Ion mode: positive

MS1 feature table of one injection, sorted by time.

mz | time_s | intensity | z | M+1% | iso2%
382.029 | 3250 | 3.0e4 | - | - | -
117.590 | 3250 | 1.5e4 | - | - | -
1123.825 | 3250 | 1.1e4 | 1 | 61 | -
1133.745 | 3250 | 8.6e3 | - | - | -
864.267 | 3250 | 8.5e3 | - | - | -
852.247 | 3251 | 1.4e4 | - | - | -
235.185 | 3251 | 1.3e4 | - | - | -
924.272 | 3251 | 1.2e4 | - | - | -
1061.685 | 3251 | 1.1e4 | - | - | -
811.903 | 3251 | 8.6e3 | - | - | -
716.552 | 3253 | 1.2e4 | - | - | -
215.849 | 3253 | 9.6e3 | - | - | -
810.343 | 3253 | 9.0e3 | - | - | -
363.683 | 3253 | 8.1e3 | - | - | -
728.350 | 3253 | 7.6e3 | - | - | -
628.171 | 3253 | 6.8e3 | - | - | -
1124.512 | 3254 | 8.9e3 | - | - | -
1119.768 | 3254 | 5.6e3 | - | - | -
561.803 | 3254 | 5.5e3 | - | - | -
667.607 | 3256 | 1.3e4 | - | - | -
1146.329 | 3256 | 1.2e4 | - | - | -
257.147 | 3256 | 8.9e3 | - | - | -
363.181 | 3258 | 2.0e4 | - | - | -
236.168 | 3258 | 1.0e4 | - | - | -
374.569 | 3258 | 7.9e3 | - | - | -
352.259 | 3258 | 7.3e3 | - | - | -
1101.632 | 3258 | 7.2e3 | - | - | -
309.998 | 3259 | 2.3e4 | - | - | -
728.334 | 3259 | 7.3e3 | - | - | -
405.196 | 3259 | 6.9e3 | - | - | -
1139.618 | 3261 | 1.1e4 | - | - | -
1223.345 | 3261 | 7.7e3 | - | - | -
716.568 | 3263 | 2.9e4 | - | - | -
1123.509 | 3263 | 1.5e4 | - | - | -
237.187 | 3263 | 8.6e3 | - | - | -
1297.365 | 3264 | 1.2e4 | - | - | -
630.191 | 3266 | 1.2e4 | - | - | -
766.509 | 3266 | 1.2e4 | - | - | -
188.021 | 3266 | 1.0e4 | - | - | -
888.581 | 3266 | 9.8e3 | - | - | -
188.021 | 3266 | 9.7e3 | - | - | -
282.279 | 3268 | 2.2e4 | - | - | -
189.019 | 3268 | 1.6e4 | - | - | -
1125.545 | 3268 | 9.2e3 | - | - | -
363.189 | 3268 | 7.4e3 | - | - | -
811.940 | 3268 | 6.9e3 | - | - | -
189.020 | 3268 | 6.7e3 | - | - | -
188.019 | 3270 | 2.5e4 | - | - | -
377.037 | 3270 | 2.1e4 | - | - | -
587.467 | 3270 | 1.9e4 | - | - | -
727.349 | 3270 | 1.8e4 | - | - | -
1140.581 | 3270 | 1.2e4 | - | - | -
496.421 | 3270 | 1.2e4 | - | - | -
215.849 | 3270 | 1.1e4 | - | - | -
1067.643 | 3270 | 9.7e3 | - | - | -
381.031 | 3270 | 8.7e3 | - | - | -
771.503 | 3272 | 2.9e4 | 1 | 47 | -
117.590 | 3272 | 1.3e4 | - | - | -
766.532 | 3272 | 1.2e4 | - | - | -
717.571 | 3272 | 9.2e3 | - | - | -
308.000 | 3273 | 3.0e4 | - | - | -
266.232 | 3273 | 1.9e4 | - | - | -
808.558 | 3273 | 1.1e4 | - | - | -
771.484 | 3273 | 6.6e3 | - | - | -
926.585 | 3275 | 1.7e4 | - | - | -
1073.309 | 3275 | 8.9e3 | - | - | -
1017.500 | 3275 | 5.9e3 | - | - | -
628.499 | 3277 | 2.5e4 | - | - | -
376.021 | 3277 | 1.7e4 | - | - | -
851.252 | 3277 | 1.7e4 | - | - | -
1357.795 | 3277 | 1.3e4 | - | - | -
1222.345 | 3277 | 1.3e4 | - | - | -
610.306 | 3277 | 7.4e3 | - | - | -
1139.696 | 3280 | 1.1e4 | - | - | -
1309.387 | 3280 | 9.5e3 | - | - | -
1142.661 | 3280 | 9.3e3 | - | - | -
117.591 | 3280 | 8.2e3 | - | - | -
1296.365 | 3282 | 1.6e4 | - | - | -
1220.345 | 3282 | 1.1e4 | - | - | -
1444.412 | 3282 | 8.2e3 | - | - | -
235.167 | 3284 | 9.3e3 | - | - | -
1121.733 | 3284 | 9.2e3 | - | - | -
728.335 | 3284 | 7.9e3 | - | - | -
266.232 | 3285 | 1.4e4 | - | - | -
470.357 | 3285 | 1.2e4 | - | - | -
359.746 | 3285 | 1.2e4 | - | - | -
304.646 | 3285 | 7.5e3 | - | - | -
382.029 | 3287 | 3.0e4 | - | - | -
1294.364 | 3287 | 1.1e4 | - | - | -
304.636 | 3287 | 7.2e3 | - | - | -
363.185 | 3287 | 7.2e3 | - | - | -
584.473 | 3289 | 2.2e4 | - | - | -
1383.395 | 3289 | 9.7e3 | 1 | 80 | -
236.168 | 3289 | 9.0e3 | - | - | -
777.233 | 3290 | 1.3e4 | - | - | -
703.212 | 3290 | 1.2e4 | - | - | -
1035.427 | 3290 | 1.2e4 | 1 | 74 | -
1221.346 | 3290 | 9.9e3 | - | - | -
1072.312 | 3290 | 9.6e3 | - | - | -
1124.509 | 3292 | 8.8e3 | - | - | -
